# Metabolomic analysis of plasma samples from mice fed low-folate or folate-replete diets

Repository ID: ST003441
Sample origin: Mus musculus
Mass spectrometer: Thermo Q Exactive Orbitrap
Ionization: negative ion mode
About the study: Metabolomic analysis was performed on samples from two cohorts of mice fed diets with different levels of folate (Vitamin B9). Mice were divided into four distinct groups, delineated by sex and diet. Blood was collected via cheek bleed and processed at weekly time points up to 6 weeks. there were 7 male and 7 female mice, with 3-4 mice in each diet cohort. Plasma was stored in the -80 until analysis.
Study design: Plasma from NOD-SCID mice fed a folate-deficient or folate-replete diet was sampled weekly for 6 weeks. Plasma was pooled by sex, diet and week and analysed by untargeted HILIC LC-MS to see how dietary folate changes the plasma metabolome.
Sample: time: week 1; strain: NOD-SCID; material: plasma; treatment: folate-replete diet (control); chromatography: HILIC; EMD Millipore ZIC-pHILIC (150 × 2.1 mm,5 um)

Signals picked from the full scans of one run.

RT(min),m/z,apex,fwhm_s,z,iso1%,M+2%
6.88,223.083,7.1e4,16,-,-,-
6.88,222.099,5.6e4,23,-,-,-
6.88,285.046,5.4e4,15,-,-,-
6.88,97.030,5.0e4,25,-,-,-
6.88,203.042,5.0e4,13,-,-,-
6.88,305.019,4.8e4,16,-,-,-
6.88,499.235,4.4e4,9,-,-,-
6.88,413.094,4.3e4,27,-,-,-
6.90,369.062,4.0e5,12,1,16,11
6.90,167.035,1.3e5,14,-,-,-
6.90,278.125,1.2e5,16,-,-,-
6.90,199.098,1.0e5,54,-,-,-
6.90,234.935,7.3e4,16,-,-,-
6.90,634.182,4.4e4,38,-,-,-
6.90,185.023,4.2e4,12,-,-,-
6.92,205.833,2.4e5,109,-,-,-
6.92,172.008,1.5e5,13,-,-,-
6.92,183.042,7.3e4,13,-,-,-
6.92,299.991,5.6e4,15,-,-,-
6.92,257.115,5.4e4,16,-,-,-
6.92,260.114,4.0e4,14,-,-,-
6.92,201.018,3.9e4,13,-,-,-
6.94,216.100,2.9e5,15,-,-,-
6.94,874.619,4.4e4,104,-,-,-
6.96,265.045,1.8e5,15,1,15,-
6.96,287.151,1.2e5,16,-,-,-
6.96,152.036,7.0e4,165,-,-,-
6.96,264.088,5.4e4,16,-,-,-
6.96,158.083,5.0e4,16,-,-,-
6.98,173.093,9.0e4,18,-,-,-
6.98,256.095,6.5e4,11,-,-,-
6.98,109.041,5.5e4,75,-,-,-
6.98,98.398,5.1e4,8,-,-,-
6.98,110.025,4.3e4,29,-,-,-
7.00,203.835,2.2e5,108,-,-,-
7.00,161.010,1.2e5,15,-,-,-
7.00,207.831,1.1e5,109,-,-,-
7.00,154.034,4.3e4,14,-,-,-
7.02,230.104,2.8e5,16,1,12,-
7.04,102.056,9.7e4,19,-,-,-
7.04,116.960,4.1e4,74,-,-,-
7.06,443.108,1.6e5,9,1,14,-
7.06,292.087,5.6e4,14,-,-,-
7.08,194.869,2.7e5,162,-,-,-
7.08,869.126,2.5e5,28,-,-,-
7.08,114.936,2.3e5,81,-,-,-
7.08,376.072,1.1e5,14,1,31,-
7.08,395.033,7.6e4,9,-,-,-
7.08,215.068,7.3e4,13,-,-,-
7.08,223.109,4.0e4,21,-,-,-
7.10,128.072,1.4e5,16,-,-,-
7.10,419.241,3.8e4,9,-,-,-
7.12,143.047,1.1e5,12,-,-,-
7.12,373.004,9.7e4,14,-,-,-
7.12,116.067,7.1e4,14,-,-,-
7.12,433.124,5.9e4,12,-,-,-
7.12,135.971,3.9e4,61,-,-,-
7.14,75.009,3.0e5,14,-,-,-
7.14,233.078,1.0e5,14,-,-,-
7.14,242.044,5.4e4,15,-,-,-
7.14,328.156,4.3e4,114,-,-,-
7.14,450.981,4.1e4,15,-,-,-
7.16,429.138,3.0e5,15,1,20,-
7.16,223.799,2.0e5,66,-,-,-
7.16,869.412,9.9e4,14,-,-,-
7.16,189.077,9.0e4,32,-,-,-
7.16,168.078,8.4e4,18,-,-,-
7.16,237.161,8.1e4,14,-,-,-
7.16,447.199,5.4e4,13,-,-,-
7.16,90.954,5.3e4,80,-,-,-
7.16,290.038,4.9e4,12,-,-,-
7.16,228.088,4.6e4,34,-,-,-
7.16,384.179,4.4e4,20,-,-,-
7.16,429.189,4.0e4,16,-,-,-
7.16,332.082,3.8e4,11,-,-,-
7.18,221.801,1.5e5,74,-,-,-
7.18,238.128,1.0e5,137,-,-,-
7.18,113.036,6.4e4,20,-,-,-
7.18,241.120,6.3e4,14,-,-,-
7.18,157.026,6.2e4,12,-,-,-
7.18,194.069,6.2e4,14,-,-,-
7.18,250.145,5.8e4,167,-,-,-
7.18,116.105,5.6e4,15,-,-,-
7.18,391.066,5.1e4,14,-,-,-
7.18,125.036,5.0e4,84,-,-,-
7.18,235.122,4.8e4,148,-,-,-
7.20,632.176,3.6e5,135,-,-,-
7.20,121.082,7.4e4,13,-,-,-
7.20,760.109,7.0e4,24,-,-,-
7.20,298.914,5.6e4,47,-,-,-
7.20,144.046,5.5e4,122,-,-,-
7.20,277.154,5.0e4,15,-,-,-
7.20,511.351,4.8e4,9,-,-,-
7.22,868.697,5.1e5,28,-,-,-
7.22,868.840,4.4e5,37,-,-,-
7.22,868.549,3.8e5,35,-,-,-
7.22,869.269,1.6e5,24,-,-,-
7.22,118.076,8.4e4,14,-,-,-
7.22,197.082,8.2e4,18,-,-,-
7.22,248.925,7.9e4,15,-,-,-
7.22,407.206,6.8e4,9,-,-,-
7.22,254.104,5.7e4,96,-,-,-
7.22,242.104,5.4e4,70,-,-,-
7.22,153.093,5.4e4,47,-,-,-
7.22,122.968,4.5e4,38,-,-,-
7.22,94.069,4.3e4,26,-,-,-
7.22,908.675,4.1e4,28,-,-,-
7.24,127.077,1.7e5,19,-,-,-
7.24,344.147,7.1e4,25,-,-,-
7.24,250.923,6.8e4,13,-,-,-
7.24,760.233,4.6e4,18,-,-,-
7.24,390.982,3.8e4,17,-,-,-
7.24,242.177,3.8e4,27,-,-,-
7.26,171.067,3.4e5,19,-,-,-
7.26,116.076,1.4e5,12,-,-,-
7.26,294.994,1.4e5,19,-,-,-
7.26,310.130,9.0e4,126,-,-,-
7.26,381.204,6.9e4,82,-,-,-
7.26,281.114,6.5e4,27,-,-,-
7.26,152.024,6.2e4,12,-,-,-
7.26,179.022,4.9e4,15,-,-,-
7.26,162.961,4.9e4,60,-,-,-
7.26,116.106,4.4e4,9,-,-,-
7.26,302.137,3.9e4,15,-,-,-
7.28,868.411,2.3e5,37,-,-,-
7.28,908.926,6.4e4,31,-,-,-
7.28,759.859,6.1e4,8,-,-,-
7.28,759.984,5.0e4,41,-,-,-
7.28,364.982,4.4e4,11,-,-,-
7.28,216.088,4.1e4,32,-,-,-
7.30,868.983,3.9e5,28,-,-,-
7.30,633.179,1.4e5,125,-,-,-
7.30,250.073,1.2e5,16,-,-,-
7.30,372.972,1.2e5,20,-,-,-
7.30,206.047,1.1e5,39,-,-,-
7.30,304.067,7.6e4,14,-,-,-
7.30,239.959,6.3e4,11,-,-,-
7.30,280.904,4.1e4,35,-,-,-
7.32,259.921,4.8e4,40,-,-,-
7.34,155.108,7.7e4,81,-,-,-
7.34,195.030,3.9e4,25,-,-,-
7.36,165.077,1.2e5,12,-,-,-
7.36,868.267,9.5e4,20,-,-,-
7.38,181.037,1.2e5,15,-,-,-
7.38,228.125,5.3e4,18,-,-,-
7.38,319.068,4.8e4,15,-,-,-
7.38,729.632,4.7e4,22,-,-,-
7.39,386.183,5.4e4,62,-,-,-
7.41,909.176,4.6e4,26,-,-,-
7.41,194.940,3.9e4,59,-,-,-
7.41,723.500,3.8e4,13,-,-,-
7.43,729.203,5.4e4,32,-,-,-
7.43,156.067,5.1e4,73,-,-,-
7.43,404.940,4.6e4,12,-,-,-
7.43,174.978,4.5e4,11,-,-,-
7.45,300.040,2.7e5,62,-,-,-
7.45,366.081,1.7e5,18,1,15,-
7.45,345.024,6.5e4,12,-,-,-
7.45,729.489,6.2e4,28,-,-,-
7.45,729.345,4.9e4,27,-,-,-
7.45,403.138,4.0e4,18,-,-,-
7.47,298.094,1.5e5,15,1,14,-
7.47,326.962,1.4e5,12,-,-,-
7.47,132.067,1.3e5,14,-,-,-
7.47,288.022,1.2e5,11,-,-,-
7.47,910.559,5.1e4,45,-,-,-
7.47,98.509,5.0e4,8,-,-,-
7.47,257.925,5.0e4,72,-,-,-
7.47,376.120,4.3e4,15,-,-,-
7.49,107.934,1.5e5,163,-,-,-
7.49,175.073,1.2e5,13,-,-,-
7.49,165.093,1.0e5,156,-,-,-
7.49,215.104,8.1e4,21,-,-,-
7.49,251.102,8.0e4,11,-,-,-
7.49,187.062,7.1e4,137,-,-,-
7.49,851.574,4.7e4,6,-,-,-
7.49,134.973,4.2e4,33,-,-,-
7.49,710.155,4.2e4,34,-,-,-
7.49,192.088,4.1e4,15,-,-,-
7.49,219.099,4.1e4,24,-,-,-
7.49,244.120,4.0e4,139,-,-,-
7.51,861.557,1.6e5,82,-,-,-
7.51,870.020,1.2e5,18,-,-,-
7.51,300.073,1.2e5,14,-,-,-
7.51,119.067,5.6e4,12,-,-,-
7.53,227.093,6.1e4,141,-,-,-
7.53,851.407,5.8e4,15,-,-,-
7.53,310.903,4.8e4,26,-,-,-
7.53,89.026,4.0e4,32,-,-,-
7.55,729.059,5.4e4,32,-,-,-
7.55,376.137,4.8e4,26,-,-,-
7.57,402.135,2.4e5,20,-,-,-
7.57,966.356,2.1e5,14,-,-,-
7.57,851.073,9.2e4,44,-,-,-
7.57,243.088,5.4e4,128,-,-,-
7.59,187.098,2.1e5,22,-,-,-
7.59,361.152,7.7e4,19,-,-,-
7.61,215.141,5.3e4,15,-,-,-
7.63,151.062,2.0e5,13,-,-,-
7.63,966.132,1.1e5,16,-,-,-
7.63,180.058,1.1e5,9,-,-,-
7.63,249.008,8.8e4,16,-,-,-
7.63,870.118,7.8e4,12,-,-,-
7.63,208.935,7.4e4,35,-,-,-
7.63,333.013,7.2e4,13,-,-,-
7.63,159.030,5.8e4,20,-,-,-
7.63,311.115,4.1e4,81,-,-,-
7.65,376.072,3.4e5,16,1,20,-
7.65,98.398,1.1e5,68,-,-,-
7.65,939.648,5.5e4,19,-,-,-
7.65,180.055,5.0e4,13,-,-,-
7.65,252.069,4.6e4,18,-,-,-
7.65,258.015,4.3e4,19,-,-,-
7.67,180.064,2.0e5,8,-,-,-
7.67,966.245,1.2e5,15,-,-,-
7.67,421.080,5.6e4,14,-,-,-
7.67,911.569,5.2e4,61,-,-,-
7.67,98.510,5.0e4,14,-,-,-
7.69,189.091,3.7e5,14,-,-,-
7.69,163.041,3.1e5,13,1,12,-
7.69,795.242,3.1e5,14,1,47,17
7.69,269.115,2.7e5,16,1,14,10
7.69,966.800,2.0e5,22,-,-,-
7.69,859.540,1.7e5,57,-,-,-
7.69,119.050,1.6e5,15,-,-,-
7.69,401.183,1.5e5,16,-,-,-
7.69,594.212,1.1e5,8,-,-,-
7.69,870.220,1.0e5,16,-,-,-
7.69,181.064,8.0e4,12,-,-,-
7.69,415.133,7.9e4,14,-,-,-
7.69,432.010,7.3e4,14,-,-,-
7.69,292.892,6.9e4,31,-,-,-
7.69,172.071,6.4e4,12,-,-,-
7.69,261.150,5.8e4,162,-,-,-
7.69,274.113,5.5e4,16,-,-,-
7.69,414.000,5.4e4,14,-,-,-
7.69,596.208,5.0e4,8,-,-,-
7.69,233.925,4.7e4,18,-,-,-
7.71,287.125,4.9e5,16,1,11,-
7.71,364.060,4.1e5,14,1,15,7
7.71,232.925,2.4e5,32,-,-,-
7.71,289.105,1.6e5,27,-,-,-
7.71,405.105,1.5e5,14,1,24,-
7.71,217.120,1.5e5,12,-,-,-
7.71,869.619,1.4e5,9,-,-,-
7.71,349.151,1.3e5,16,-,-,-
7.71,336.899,1.3e5,22,-,-,-
7.71,850.906,1.1e5,13,-,-,-
7.71,341.162,8.1e4,13,-,-,-
7.71,271.094,7.7e4,25,-,-,-
7.71,362.019,7.1e4,12,-,-,-
7.71,269.000,6.4e4,14,-,-,-
7.71,392.147,5.0e4,9,-,-,-
7.71,265.074,4.2e4,8,-,-,-
7.73,168.078,3.2e5,15,1,11,-
7.73,399.098,2.4e5,13,1,22,-
7.73,308.082,2.0e5,19,-,-,-
7.73,119.035,1.9e5,20,-,-,-
7.73,142.999,1.7e5,25,-,-,-
7.73,286.971,1.4e5,12,-,-,-
7.73,409.125,1.3e5,11,-,-,-
7.73,403.178,1.1e5,12,-,-,-
7.73,218.023,1.1e5,18,-,-,-
7.73,937.635,7.6e4,12,1,74,-
7.73,851.240,7.3e4,12,-,-,-
7.73,805.269,6.8e4,11,1,41,-
7.73,302.056,6.3e4,13,-,-,-
7.73,965.668,6.2e4,16,-,-,-
7.73,586.181,6.0e4,11,-,-,-
7.73,361.141,5.2e4,8,-,-,-
7.73,401.158,5.0e4,22,-,-,-
7.73,330.998,4.0e4,15,-,-,-
7.73,381.217,3.9e4,11,-,-,-
7.75,966.578,3.8e5,22,-,-,-
7.75,966.690,2.8e5,27,-,-,-
7.75,212.076,2.0e5,18,-,-,-
7.75,869.819,1.9e5,19,-,-,-
7.75,208.994,1.7e5,14,-,-,-
7.75,967.023,1.3e5,27,-,-,-
7.75,180.075,1.1e5,13,-,-,-
7.75,342.168,9.5e4,26,-,-,-
7.75,253.020,7.2e4,14,-,-,-
7.75,302.137,6.2e4,18,-,-,-
7.75,354.084,5.4e4,20,-,-,-
7.75,274.130,4.9e4,21,-,-,-
7.75,210.932,4.3e4,33,-,-,-
7.75,207.997,4.2e4,13,-,-,-
7.75,94.069,4.0e4,55,-,-,-
7.75,961.636,3.9e4,15,-,-,-
7.75,940.655,3.9e4,9,-,-,-
7.75,363.057,3.9e4,6,-,-,-
7.75,913.586,3.8e4,54,-,-,-
7.77,888.573,1.9e5,74,1,32,-
7.77,869.720,1.6e5,28,-,-,-
7.77,967.134,8.7e4,33,-,-,-
7.77,372.095,4.9e4,19,-,-,-
7.77,335.903,4.3e4,52,-,-,-
7.77,413.137,3.8e4,19,-,-,-
7.79,360.124,2.4e5,29,1,19,-
7.79,966.911,1.8e5,12,-,-,-
7.79,242.042,1.6e5,20,-,-,-
7.79,304.982,5.6e4,12,-,-,-
7.81,215.093,1.7e5,37,-,-,-
7.81,869.920,1.6e5,11,-,-,-
7.81,180.077,7.1e4,8,-,-,-
7.81,850.739,6.0e4,42,-,-,-
7.81,155.002,5.1e4,14,-,-,-
7.83,227.104,7.7e4,38,-,-,-
7.83,88.041,4.2e4,34,-,-,-
7.85,347.136,4.7e4,12,-,-,-
7.87,341.173,1.6e5,12,1,14,-
7.87,324.073,1.4e5,19,1,16,-
7.89,351.200,4.9e4,11,-,-,-
7.89,363.155,4.7e4,11,-,-,-
7.89,352.108,4.6e4,11,-,-,-
7.89,304.081,4.0e4,8,-,-,-
7.91,966.467,3.1e5,28,-,-,-
7.91,246.099,1.7e5,12,-,-,-
7.91,157.087,9.9e4,163,-,-,-
7.91,870.220,7.9e4,5,-,-,-
7.91,159.078,6.7e4,15,-,-,-
7.93,111.009,1.8e5,18,-,-,-
7.93,216.088,1.1e5,12,-,-,-
7.93,290.069,5.3e4,8,-,-,-
7.93,327.160,4.0e4,9,-,-,-
7.95,262.130,3.8e4,6,-,-,-
7.96,222.099,2.9e5,11,-,-,-
7.96,160.098,6.5e4,8,-,-,-
7.96,141.017,5.9e4,11,-,-,-
7.96,158.119,4.3e4,12,-,-,-
7.98,216.100,1.5e5,17,-,-,-
7.98,293.069,1.2e5,17,-,-,-
7.98,367.201,8.6e4,13,-,-,-
7.98,83.014,5.4e4,31,-,-,-
7.98,236.060,3.9e4,18,-,-,-
8.00,358.163,6.5e4,9,-,-,-
8.00,870.320,4.1e4,13,-,-,-
8.00,725.516,3.9e4,47,-,-,-
8.02,343.116,1.6e5,11,1,14,-
8.02,360.132,1.2e5,17,-,-,-
8.02,278.071,8.6e4,19,-,-,-
8.02,370.158,6.9e4,13,-,-,-
8.02,337.096,6.7e4,14,-,-,-
8.02,224.057,6.0e4,12,-,-,-
8.02,259.076,3.8e4,9,-,-,-
8.04,184.062,5.1e4,142,-,-,-
8.04,189.041,5.1e4,22,-,-,-
8.04,132.067,4.3e4,18,-,-,-
8.04,422.179,3.8e4,14,-,-,-
8.06,438.986,1.4e5,17,-,-,-
8.06,794.231,5.1e4,14,-,-,-
8.06,463.094,4.4e4,7,-,-,-
8.06,175.073,4.1e4,21,-,-,-
8.06,299.069,4.0e4,12,-,-,-
8.06,349.163,4.0e4,18,-,-,-
8.08,179.057,5.1e5,35,-,-,-
8.08,360.012,3.0e5,18,-,-,-
8.08,242.115,2.5e5,19,1,9,-
8.08,282.034,2.4e5,15,-,-,-
8.08,71.014,1.7e5,17,-,-,-
8.08,306.102,7.1e4,11,-,-,-
8.08,225.089,6.3e4,18,-,-,-
8.08,473.240,6.0e4,15,-,-,-
8.08,202.084,5.7e4,11,-,-,-
8.08,445.084,5.3e4,12,-,-,-
8.08,148.991,5.3e4,15,-,-,-
8.08,205.053,5.2e4,15,-,-,-
8.08,437.989,4.5e4,15,-,-,-
8.08,95.014,4.2e4,15,-,-,-
8.08,125.025,3.9e4,34,-,-,-
8.10,113.025,4.1e5,15,-,-,-
8.10,215.033,3.7e5,15,1,9,38
8.10,313.069,1.4e5,13,-,-,-
8.10,177.077,1.0e5,12,-,-,-
8.10,215.057,8.2e4,85,-,-,-
8.10,277.075,4.2e4,11,-,-,-
8.10,187.042,4.2e4,15,-,-,-
8.12,153.017,9.1e4,13,-,-,-
8.12,114.020,8.8e4,19,-,-,-
8.12,137.987,6.1e4,13,-,-,-
8.12,242.052,5.5e4,17,-,-,-
8.12,204.031,5.4e4,22,-,-,-
8.12,417.189,5.2e4,15,-,-,-
8.14,301.105,2.1e5,9,1,13,-
8.14,143.035,1.3e5,19,-,-,-
8.14,324.083,9.4e4,14,-,-,-
8.14,342.121,7.3e4,11,-,-,-
8.14,239.104,5.3e4,15,-,-,-
8.14,203.093,5.0e4,13,-,-,-
8.14,319.084,4.8e4,8,-,-,-
8.14,383.115,3.9e4,5,-,-,-
8.14,220.083,3.8e4,12,-,-,-
8.16,132.031,3.9e5,14,-,-,-
8.16,140.072,1.3e5,140,-,-,-
8.16,320.080,1.2e5,13,-,-,-
8.16,353.158,5.0e4,11,-,-,-
8.16,201.125,4.9e4,12,-,-,-
8.16,294.766,4.2e4,28,-,-,-
8.18,276.055,1.8e5,11,-,-,-
8.18,379.070,6.1e4,18,-,-,-
